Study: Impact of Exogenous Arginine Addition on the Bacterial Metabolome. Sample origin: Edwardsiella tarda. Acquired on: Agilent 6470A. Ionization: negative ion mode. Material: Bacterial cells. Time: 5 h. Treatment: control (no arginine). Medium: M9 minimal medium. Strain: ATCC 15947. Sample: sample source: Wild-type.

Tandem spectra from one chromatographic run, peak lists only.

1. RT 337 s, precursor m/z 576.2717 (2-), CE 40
88.0391:16|95.0238:3|96.0077:2|113.0347:2|115.0861:2|127.0499:7|128.0342:2|159.0765:4|165.1025:3|167.0451:2|181.0615:2|184.0713:3|200.1388:2|223.0838:5|241.0937:12|253.1667:2|270.1087:2|311.1720:5|495.2935:4|561.2676:3|576.2708:100|766.4125:2

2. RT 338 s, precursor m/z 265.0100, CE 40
116.9949:9|128.9948:12|129.0544:16|132.9898:9|137.0016:11|140.9946:7|156.9898:12|161.0012:6|161.0212:7|176.9964:17|178.9911:14|180.9906:10|181.0085:7|184.9849:12|197.0028:11|197.0426:10|204.9910:29|216.9889:26|224.9975:22|244.9787:23|245.0082:23|265.0133:100

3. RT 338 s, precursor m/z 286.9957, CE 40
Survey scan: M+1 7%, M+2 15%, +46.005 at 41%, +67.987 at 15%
92.9945:5|116.9945:54|130.9925:5|132.9895:5|152.9957:5|154.9914:31|174.9979:6|178.9925:9|182.9866:69|190.9928:5|196.9835:4|198.9996:6|202.9930:39|206.9875:7|212.0456:28|218.9873:6|222.9997:16|226.9945:7|247.0012:6|255.0522:100|266.9841:10|286.9954:19

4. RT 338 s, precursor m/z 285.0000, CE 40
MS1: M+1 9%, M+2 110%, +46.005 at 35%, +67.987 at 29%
92.9945:28|104.9944:25|112.0390:26|116.9944:39|128.9946:26|132.9894:47|137.0010:29|152.9962:33|154.9917:29|157.0079:22|160.9850:25|178.9915:28|180.9910:68|183.9128:25|195.1125:26|198.0671:40|200.9975:40|216.9899:54|221.0045:30|241.0727:100|244.9827:42|264.9908:36

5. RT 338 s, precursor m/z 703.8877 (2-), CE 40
113.0343:29|123.0551:7|124.0393:7|130.0861:48|141.0656:11|167.0454:13|170.0928:14|185.0560:7|214.1921:6|219.6570:9|313.2589:10|511.3243:13|628.8557:35|629.3525:16|637.8589:16|646.3848:10|660.3741:7|686.3732:12|694.8820:100|695.3834:45|695.8831:9|703.8885:95

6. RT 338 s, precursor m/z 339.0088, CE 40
78.9578:3|171.1019:100

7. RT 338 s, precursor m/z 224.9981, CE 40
74.9896:8|92.9945:8|96.9589:4|128.9951:5|140.9956:5|150.9877:5|156.9897:5|157.0494:3|176.9962:5|184.9843:3|204.9903:7|208.9758:100|209.9759:4

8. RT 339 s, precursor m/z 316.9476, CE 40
92.9944:6|112.9844:100|116.9946:11|128.9947:10|144.9896:11|149.0011:13|164.9957:15|166.9917:7|169.0073:20|172.9844:6|180.9722:10|189.0139:7|192.9911:17|194.9864:6|212.9970:20|214.9929:10|219.7545:10|232.9819:11|233.0064:9|253.0131:7|284.9751:10|296.9994:6

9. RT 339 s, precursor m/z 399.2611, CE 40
78.9578:27|96.9681:4|129.1020:18|130.0861:28|140.0102:4|171.1017:100|178.9914:3|185.1652:9|190.9913:4|196.0372:8|229.1550:3|242.1862:5|368.1477:39|399.2607:67

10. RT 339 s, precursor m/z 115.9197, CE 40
99.9246:37|115.9198:100

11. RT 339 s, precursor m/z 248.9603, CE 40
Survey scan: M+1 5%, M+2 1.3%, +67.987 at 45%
96.9587:3|105.0333:3|112.9844:100|116.9944:12|118.9939:5|121.0283:6|136.9849:3|140.9945:5|144.9895:4|149.0234:10|161.0017:4|164.9960:9|180.9720:4|180.9907:4|181.0490:11|182.9871:5|185.0022:4|188.9962:6|208.9853:3|209.0048:5|228.9889:9|229.0147:5

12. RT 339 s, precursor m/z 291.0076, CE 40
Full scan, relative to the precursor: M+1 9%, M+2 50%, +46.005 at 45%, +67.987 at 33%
96.9684:8|115.9194:8|116.9273:8|116.9943:31|139.0003:13|154.9917:11|159.0050:11|166.9919:72|182.9872:14|186.9982:100|194.9867:11|202.9927:22|204.9893:20|207.0053:49|208.9835:9|210.9825:9|222.9798:11|223.0197:14|227.0120:20|230.9861:17|250.9950:23|270.9821:23

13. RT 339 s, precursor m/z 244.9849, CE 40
116.9946:8|118.9930:8|128.9949:38|140.9944:10|141.0143:6|149.0014:10|156.9895:27|161.0008:12|176.9966:29|177.0542:8|178.9921:20|180.9885:100|184.9843:26|185.0019:6|187.0005:7|197.0025:13|204.9907:48|205.0099:6|216.9899:26|220.1637:16|224.9972:45|244.9850:77

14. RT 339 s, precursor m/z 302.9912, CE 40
92.9946:24|111.0050:18|115.9194:19|116.9271:40|128.9952:24|132.9896:19|142.9914:15|154.9917:32|159.0053:16|170.9869:34|174.9981:23|178.9924:23|179.0117:19|198.9816:25|199.0000:20|218.9875:15|225.0065:26|242.9884:17|268.9431:33|282.9822:22|284.9742:100|302.9899:43

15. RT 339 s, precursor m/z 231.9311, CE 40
99.9244:54|102.0336:18|115.9193:31|116.9272:19|116.9946:22|120.0439:23|121.0280:34|143.9505:9|144.9222:13|146.0238:11|164.0333:100|164.9954:9|165.0183:53|166.9919:11|172.9850:8|175.9409:8|181.8964:10|187.9409:39|192.9912:10|204.9889:9|211.9852:11|212.9974:32

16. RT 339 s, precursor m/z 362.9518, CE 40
135.0045:9|155.0110:16|158.9780:14|171.0057:11|175.0174:13|190.9927:10|194.9873:9|199.0007:21|200.9969:9|214.9934:10|218.9870:12|219.0076:12|219.8675:27|238.9917:11|239.0145:11|270.9222:66|272.9025:19|344.9409:91|345.9415:9|346.9201:100|347.9223:10|362.9527:97

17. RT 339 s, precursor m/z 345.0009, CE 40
115.9193:26|128.9948:44|130.0862:100|135.0437:55|143.1173:33|152.9947:32|156.9891:37|161.0015:26|169.0968:28|173.0013:38|176.9956:53|180.9910:32|181.0081:34|192.9909:41|197.0018:57|200.9959:47|201.0157:28|212.9960:29|221.0030:42|221.0232:29|300.1921:94|301.1954:42

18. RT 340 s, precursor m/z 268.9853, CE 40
68.9946:6|92.9945:9|108.9894:15|116.9945:42|132.9897:7|137.0009:8|144.9894:24|154.9915:15|164.9958:62|172.8847:10|182.9864:14|185.0023:33|200.8802:13|200.9971:7|201.0183:6|205.0091:14|220.2038:10|220.9834:8|228.9890:12|248.9790:17|249.0047:9|268.9815:100

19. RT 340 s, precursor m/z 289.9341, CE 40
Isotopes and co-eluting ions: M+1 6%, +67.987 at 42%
68.9946:12|87.9242:35|92.9947:11|103.9188:62|111.0049:13|116.9275:20|116.9945:35|117.9274:14|145.9299:23|158.9565:13|166.9919:39|177.9560:38|186.1246:15|186.9981:74|207.0050:16|220.8986:60|221.9466:100|226.0076:50|243.8813:19|250.9942:15|261.8914:28|283.7936:11

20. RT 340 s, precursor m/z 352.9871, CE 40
78.9578:14|87.9241:9|102.9476:44|103.9190:7|110.9841:10|112.9848:6|118.9425:7|146.9375:39|149.0235:17|167.0106:11|168.1019:76|174.8778:12|178.9926:6|182.9867:6|185.0213:11|186.1127:100|188.9965:9|190.9280:15|204.9895:10|217.0109:8|218.8672:15|280.8688:7

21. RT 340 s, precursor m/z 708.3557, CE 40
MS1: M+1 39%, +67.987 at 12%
116.0699:6|127.0499:10|128.0339:18|149.0322:8|154.9725:6|167.0624:8|195.1106:6|217.0958:9|224.7475:9|235.1040:7|303.7978:6|318.1805:15|362.1700:89|380.1820:11|407.0463:7|515.4969:7|678.3503:17|690.3484:15|708.3552:100

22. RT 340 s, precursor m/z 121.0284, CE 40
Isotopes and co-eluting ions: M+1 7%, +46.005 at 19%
70.9927:1|93.0334:1|108.0205:1|121.0287:100

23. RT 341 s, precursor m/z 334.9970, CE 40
68.9944:24|92.9944:27|115.9196:40|116.9943:82|123.0046:25|130.9429:35|147.0440:24|154.9914:35|164.0703:54|164.9955:24|166.9917:100|170.9865:22|182.9861:67|186.1240:44|186.9981:91|202.9928:35|204.9895:22|207.0046:31|210.9811:57|230.9854:60|250.9940:26|334.9923:71

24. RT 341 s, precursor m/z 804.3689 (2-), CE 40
127.0501:9|128.0341:14|130.0861:38|151.0866:8|238.0820:7|242.1175:6|243.1705:7|312.1662:5|373.2133:8|440.2245:9|470.2288:44|471.2322:6|482.2744:6|488.2393:11|610.3301:12|786.3583:10|795.3635:89|795.8643:45|796.3651:6|804.3681:100|1102.4856:18|1103.4840:6

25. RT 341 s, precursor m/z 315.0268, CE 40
68.9945:35|116.9944:71|123.0042:30|130.0862:36|143.0102:28|166.9928:37|171.0050:85|178.9925:32|182.9876:44|186.9989:33|190.9927:26|191.0119:100|202.9931:29|206.9870:54|211.0187:56|213.0141:33|230.9862:47|231.0251:37|234.9794:47|254.9884:40|274.9959:32|295.0038:50

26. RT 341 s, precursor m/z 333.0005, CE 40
68.9946:32|92.9944:25|108.9891:22|112.9844:26|116.9945:49|128.9955:24|140.9948:49|152.9958:20|153.0908:32|154.9914:20|161.0007:49|164.0707:29|168.9896:25|181.0077:39|182.9867:42|186.1236:26|188.9965:89|209.0025:100|220.0154:49|229.0101:68|249.0153:26|333.0036:75

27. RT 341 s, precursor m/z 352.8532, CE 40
68.9944:16|78.9578:21|87.9241:23|102.9474:98|103.9189:16|110.9840:19|118.9423:16|130.8876:19|140.9949:16|146.9375:73|149.0234:46|168.1021:88|174.8783:28|185.0217:17|186.1127:100|190.9272:33|204.9886:32|217.0118:22|218.8675:38|224.9966:16|262.8577:16|280.8699:16

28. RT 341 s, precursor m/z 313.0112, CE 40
68.9945:22|116.9945:35|128.9949:27|140.9950:44|161.0007:32|164.9961:40|168.9899:25|169.0094:36|178.9924:34|180.9900:27|185.0026:29|187.0005:28|188.9961:64|189.0161:31|204.9904:29|209.0021:49|209.0228:24|216.9886:23|228.9892:23|229.0299:22|244.9837:28|313.0139:100

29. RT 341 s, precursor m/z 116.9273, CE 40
99.9246:18|100.9247:1|116.9277:100

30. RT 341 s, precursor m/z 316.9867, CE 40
92.9946:5|112.9843:100|116.9945:11|128.9948:12|144.9898:9|149.0013:9|164.9958:14|166.9918:7|169.0073:18|172.9849:6|180.9726:11|189.0145:5|192.9910:16|212.9970:14|214.9928:10|228.9906:6|232.9813:9|233.0051:9|253.0112:6|256.9826:6|284.9728:12|297.0006:9

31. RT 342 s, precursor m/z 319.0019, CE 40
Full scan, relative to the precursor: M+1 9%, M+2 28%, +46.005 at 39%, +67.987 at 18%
92.9946:23|116.9945:33|128.9948:46|142.9915:13|164.9958:10|166.9916:73|169.0077:10|180.9898:10|186.9978:27|194.9869:95|202.9924:14|208.9836:11|214.9932:100|220.1603:13|220.1870:13|230.9873:13|234.9998:46|250.9933:11|255.0066:19|278.9888:16|298.9963:18|319.0038:54

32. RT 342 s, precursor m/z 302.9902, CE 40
92.9944:12|115.9196:12|128.9955:12|132.9898:9|142.9913:10|154.9916:15|159.0441:25|166.9918:8|170.9870:18|178.9921:11|179.0119:8|198.9811:11|198.9998:10|216.9889:12|218.8242:16|218.9861:12|235.0608:14|238.9924:9|268.9429:32|282.9781:16|284.9740:100|302.9887:32

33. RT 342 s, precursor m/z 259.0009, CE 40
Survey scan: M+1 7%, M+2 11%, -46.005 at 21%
87.0074:5|102.9474:11|132.9895:4|142.9914:6|145.0074:4|146.9375:11|152.9950:3|154.9916:100|170.9864:4|171.0053:4|174.9979:75|182.9864:4|190.9278:6|190.9920:10|191.0122:4|192.9886:21|195.0047:23|198.9814:5|199.0007:5|218.9871:15|238.9940:20|259.0027:30

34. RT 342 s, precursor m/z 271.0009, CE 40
92.9945:60|99.0042:30|115.9198:26|116.9272:48|116.9944:74|119.0106:25|126.9987:26|128.9950:36|147.0053:71|154.9922:35|166.9919:68|167.0115:65|182.9870:55|186.9986:70|187.0179:36|202.9930:54|204.9890:100|207.0244:26|210.9817:55|211.0009:26|230.9863:78|250.9937:65

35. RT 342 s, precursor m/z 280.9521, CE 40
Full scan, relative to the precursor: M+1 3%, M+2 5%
79.9561:17|82.9596:1|98.9545:4|116.9941:1|128.9950:2|130.9913:7|144.9898:1|156.9896:1|168.9889:1|173.0024:1|176.9961:3|177.0157:1|180.9898:1|194.9866:1|196.9836:1|197.0026:3|200.9970:1|232.9832:1|240.9889:2|260.9780:2|261.0034:1|280.9525:100

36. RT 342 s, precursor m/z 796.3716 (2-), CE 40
127.0501:12|128.0341:19|130.0860:47|151.0863:9|238.0824:11|242.1182:7|243.1706:7|312.1669:7|371.2409:6|373.2133:7|440.2267:12|470.2288:52|471.2322:9|482.2747:9|488.2393:11|610.3313:14|778.3610:10|787.3658:87|787.8670:50|796.3703:100|1086.4930:20|1087.4922:9

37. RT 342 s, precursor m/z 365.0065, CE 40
87.9239:47|94.9937:33|103.9189:100|116.9946:44|128.9951:53|164.9959:39|166.9922:54|173.0015:49|176.9964:35|178.9924:37|179.9358:53|180.9909:38|194.9871:67|200.9967:82|214.9942:39|216.9902:55|221.0025:93|229.9138:45|232.9841:38|241.0096:88|261.0158:41|348.9178:38

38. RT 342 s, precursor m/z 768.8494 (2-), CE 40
127.0500:10|128.0343:18|130.0859:47|151.0870:8|184.0715:6|201.1348:7|238.0823:10|242.1179:7|243.1712:7|373.2121:7|440.2262:12|470.2291:43|471.2327:8|488.2398:11|610.3289:17|750.8407:21|751.3437:8|759.8441:89|760.3461:45|768.8506:100|1031.4431:24|1032.4487:9

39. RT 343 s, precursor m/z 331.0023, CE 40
92.9279:25|116.9947:24|140.9948:24|143.0104:38|159.0054:33|163.0170:38|166.9935:35|178.9920:44|183.0236:19|187.0002:44|195.0632:84|198.9998:21|202.9930:19|206.9867:38|207.0042:40|226.9931:37|227.0142:24|246.9990:20|247.0209:22|263.0510:29|267.0289:35|331.0027:100

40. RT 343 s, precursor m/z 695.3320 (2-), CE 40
96.0079:31|98.0235:33|127.0500:18|128.0342:14|130.0861:60|151.0867:11|219.1889:13|238.0823:12|242.1181:11|243.1720:10|440.2260:18|470.2287:79|471.2335:14|488.2402:12|610.3321:17|676.8408:11|677.3181:11|686.3269:100|686.8282:47|695.3306:99|884.4131:48|885.4142:15

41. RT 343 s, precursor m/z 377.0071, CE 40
78.9579:65|94.9935:39|116.9271:31|140.9952:71|161.0019:59|163.0004:37|178.9928:32|181.0085:38|188.9969:77|200.9970:43|204.9905:44|206.9862:45|209.0026:70|212.9982:32|224.9973:40|229.0096:37|233.0049:33|274.9950:40|344.9418:48|358.9569:37|360.9366:46|377.0109:100

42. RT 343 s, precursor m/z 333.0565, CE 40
108.9896:9|112.9845:19|116.9946:20|128.9956:11|140.9944:18|153.0910:100|154.9916:12|161.0013:27|168.9894:13|178.9924:12|181.0076:25|182.9868:19|188.9960:53|197.0815:39|202.9943:9|204.9897:10|209.0024:51|216.9899:11|229.0099:42|249.0176:18|265.0696:66|312.9922:11

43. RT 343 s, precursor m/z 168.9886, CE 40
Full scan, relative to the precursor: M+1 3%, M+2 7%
68.9944:1|92.9945:2|99.0040:1|109.0282:1|116.1196:1|119.0105:1|120.9895:2|128.9945:11|134.9671:1|148.9861:1|149.0011:4|167.1754:1|168.9886:100

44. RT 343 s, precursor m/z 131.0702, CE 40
85.0646:53|100.9323:20|115.9195:100|116.9194:12|131.0702:74

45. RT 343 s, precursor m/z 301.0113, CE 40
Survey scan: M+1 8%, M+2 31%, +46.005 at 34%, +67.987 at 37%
92.9946:12|108.9898:13|116.9947:14|128.9946:51|149.0009:25|156.9895:42|165.0548:25|166.9918:17|169.0075:21|170.9865:13|176.9959:82|194.9865:18|197.0025:100|204.9888:14|216.9886:16|217.0090:43|232.9826:19|237.0155:12|240.9903:14|260.9752:25|280.9862:23|282.9944:22

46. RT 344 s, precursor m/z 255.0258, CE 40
92.9945:28|104.9945:47|111.0042:22|116.9947:16|128.9947:18|131.0101:22|142.9914:61|151.0166:58|153.0910:57|166.9921:35|170.9866:100|171.0228:15|178.9919:17|187.0002:25|190.9931:26|194.9870:53|197.0811:24|206.9865:26|212.0459:21|214.9934:73|234.9807:17|235.0023:31

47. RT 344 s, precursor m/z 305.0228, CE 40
89.0234:11|92.9946:17|116.9272:77|140.9944:19|146.9867:11|154.9915:100|161.0010:32|174.9549:22|178.9919:17|181.0077:41|192.9884:26|197.0030:11|201.0146:25|216.9887:33|220.9833:84|224.9976:11|240.9878:25|244.9807:20|264.9880:28|284.9817:11|286.9705:22|305.0232:30

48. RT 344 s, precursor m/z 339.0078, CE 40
92.9945:11|102.9477:14|116.9273:14|128.9953:19|130.8874:11|146.9374:10|166.9919:25|171.0054:11|171.1017:100|174.8776:17|186.9987:17|194.9866:25|204.9887:12|214.9932:29|218.8680:18|235.0012:17|275.0133:12|278.9887:12|298.9941:11|319.0026:10|320.9980:9|339.0072:36

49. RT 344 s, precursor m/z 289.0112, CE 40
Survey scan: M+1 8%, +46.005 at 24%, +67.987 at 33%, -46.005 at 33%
92.9945:47|111.0051:51|114.9988:59|116.9945:95|128.9956:96|135.0051:87|152.9953:39|154.9915:80|155.0114:72|164.9957:100|166.9912:39|185.0032:76|200.9964:58|205.0084:56|219.7891:49|225.0159:73|228.9894:51|240.9884:50|248.9775:38|249.0021:51|268.9823:40|269.0105:58

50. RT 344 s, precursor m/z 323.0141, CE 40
92.9944:27|116.9273:100|128.9950:25|142.9913:16|166.9921:19|171.0045:19|178.9918:81|186.9992:18|192.9888:46|194.9865:19|198.9991:70|206.9861:24|214.9930:21|216.9889:32|219.0055:49|239.0124:22|242.9873:20|254.9868:22|255.0285:18|262.9947:23|282.9826:39|302.9865:23

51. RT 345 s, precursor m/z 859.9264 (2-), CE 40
127.0498:13|128.0341:14|166.0609:12|167.0449:6|184.0717:20|194.0921:4|209.1286:4|221.5433:3|237.0989:6|238.0826:6|241.0937:6|254.1878:4|255.1097:25|298.1142:3|298.1776:9|585.3765:6|718.4161:14|850.9199:39|851.4203:33|851.9169:10|859.9240:100|983.4188:6

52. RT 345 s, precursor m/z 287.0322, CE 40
92.9946:15|116.9945:78|128.9950:8|132.9894:8|140.9947:8|143.0102:10|154.9914:37|163.0165:12|174.9983:8|178.9920:16|182.9866:100|183.0238:8|199.0002:9|202.9930:78|206.9864:12|218.9870:11|222.9990:22|226.9934:15|241.0397:12|247.0028:11|266.9832:19|287.0321:7

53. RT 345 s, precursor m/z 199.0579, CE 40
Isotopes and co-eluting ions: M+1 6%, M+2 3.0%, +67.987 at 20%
85.0647:18|100.9324:4|104.9945:5|115.9195:16|130.9430:6|131.0704:100|132.9895:14|170.9867:5|178.9921:13

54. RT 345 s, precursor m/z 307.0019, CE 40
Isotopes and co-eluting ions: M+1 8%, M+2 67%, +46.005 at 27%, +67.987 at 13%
92.9945:29|102.9556:47|104.9948:18|112.9842:20|116.9946:44|120.9895:19|128.9957:46|140.9959:19|149.0021:27|152.9958:90|154.9919:38|182.9868:53|190.9921:25|202.9935:35|218.9872:29|220.9839:17|222.9996:24|243.0064:44|247.0025:17|266.9858:36|286.9925:27|307.0033:100

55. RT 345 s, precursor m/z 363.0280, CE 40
99.9247:64|116.9947:51|140.9950:54|155.0103:89|158.9774:46|166.9925:50|171.0057:56|175.0174:71|178.9931:62|190.9925:95|194.9866:47|195.0238:74|199.0010:100|218.9869:64|219.0082:72|220.1306:96|238.9908:91|239.0147:66|258.9999:56|295.0137:78|344.9417:77|346.9223:71

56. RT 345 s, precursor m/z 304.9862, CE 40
92.9945:18|116.9272:100|140.9944:23|146.9601:14|154.9915:83|161.0009:37|174.9556:16|178.9916:19|181.0074:48|192.9883:18|197.0016:9|201.0138:26|216.9890:23|220.9835:67|221.0215:12|224.9971:10|240.9886:22|244.9802:22|245.0048:10|264.9865:23|286.9720:22|304.9853:23

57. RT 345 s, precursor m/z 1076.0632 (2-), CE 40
170.0918:3|180.0764:8|222.1240:4|240.1347:4|339.2030:6|452.2869:9|538.2980:14|539.3027:4|594.2876:5|636.3112:14|651.3834:19|652.3803:6|1045.0408:8|1045.5365:5|1054.0481:12|1054.5481:14|1055.0503:6|1067.0575:26|1067.5544:27|1068.0544:13|1068.5530:3|1076.0618:100

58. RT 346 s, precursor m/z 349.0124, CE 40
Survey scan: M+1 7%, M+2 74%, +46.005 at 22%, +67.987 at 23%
128.9949:44|140.9942:52|156.9895:34|161.0011:83|176.9962:74|178.9915:45|181.0076:97|184.9839:24|194.9865:31|197.0023:47|201.0143:37|204.9906:86|216.9892:48|224.9973:100|226.9924:27|240.9896:28|244.9830:40|245.0068:49|246.9996:25|265.0102:30|285.0196:42|329.0067:38

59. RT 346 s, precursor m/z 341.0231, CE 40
92.9944:3|128.9952:4|169.0079:5|188.9960:6|192.9900:4|193.0084:4|204.9897:3|205.0475:100|206.0502:4|212.9962:4|216.9902:5|236.9975:5|252.9902:3|257.0070:3|273.0363:82|274.0384:3|280.9860:5|300.9912:5|321.0005:6

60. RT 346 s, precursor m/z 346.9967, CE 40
128.9951:61|155.0102:41|166.9919:63|178.9916:66|182.9870:38|183.0055:62|190.9924:37|194.9877:100|198.9984:50|202.9933:39|203.0121:68|214.9931:59|218.9866:66|222.9807:57|223.0192:40|238.9933:49|242.9862:96|246.9814:50|262.9924:77|266.9875:43|286.9929:42|306.9815:55

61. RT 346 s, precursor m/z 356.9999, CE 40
78.9577:11|92.9945:11|130.0863:11|140.9951:8|161.0020:8|166.9924:9|180.9900:10|186.9986:9|188.9968:9|204.9890:12|209.0031:7|212.0452:23|212.9966:8|224.8600:11|232.9832:20|240.9882:7|241.0724:9|252.9909:11|255.0520:100|268.8507:8|316.9888:10|337.0041:7

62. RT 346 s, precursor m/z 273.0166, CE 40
128.9946:4|149.0010:6|169.0073:13|189.0136:5|205.0477:100|232.9836:5|252.9853:3

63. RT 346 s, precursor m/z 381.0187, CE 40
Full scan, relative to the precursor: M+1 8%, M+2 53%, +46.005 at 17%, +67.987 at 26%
78.9576:24|116.9944:29|128.9948:26|140.9944:28|152.9947:55|161.0012:27|173.0010:90|178.9918:23|188.9957:63|190.9919:25|193.0078:100|209.0023:36|213.0150:60|216.9898:68|228.9889:32|233.0218:23|236.9971:70|256.9823:43|257.0045:63|277.0133:21|337.1146:29|361.0108:33
